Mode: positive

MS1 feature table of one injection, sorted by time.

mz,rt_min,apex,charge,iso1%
617.536,15.47,2.5e1,-,-
183.962,15.47,1.1e1,-,-
658.591,15.48,4.3e1,-,-
549.483,15.48,3.2e1,-,-
609.573,15.48,2.8e1,-,-
619.560,15.48,2.6e1,-,-
187.980,15.48,1.3e1,-,-
938.511,15.48,1.2e1,-,-
622.590,15.49,5.0e1,-,-
642.547,15.49,2.7e1,-,-
146.986,15.49,2.4e1,-,-
626.522,15.49,1.9e1,-,-
158.964,15.49,1.8e1,-,-
650.607,15.50,4.5e1,-,-
142.989,15.50,3.7e1,-,-
101.516,15.50,3.7e1,-,-
229.134,15.50,1.8e1,-,-
760.694,15.50,1.3e1,-,-
182.190,15.50,1.2e1,-,-
178.992,15.50,8.1e0,-,-
542.525,15.51,2.7e1,-,-
453.758,15.51,2.3e1,-,-
137.969,15.51,1.7e1,-,-
103.963,15.51,1.6e1,-,-
720.697,15.51,1.6e1,-,-
671.571,15.51,1.4e1,-,-
662.614,15.52,4.4e1,-,-
496.450,15.52,4.4e1,-,-
616.539,15.52,4.3e1,-,-
223.982,15.52,3.2e1,-,-
593.544,15.52,3.2e1,-,-
101.513,15.52,3.0e1,-,-
663.589,15.52,2.1e1,-,-
612.499,15.52,1.7e1,-,-
532.459,15.53,2.9e1,-,-
642.559,15.53,2.6e1,-,-
558.463,15.53,2.5e1,-,-
560.482,15.53,4.6e1,-,-
565.515,15.53,4.6e1,-,-
569.540,15.53,2.8e1,-,-
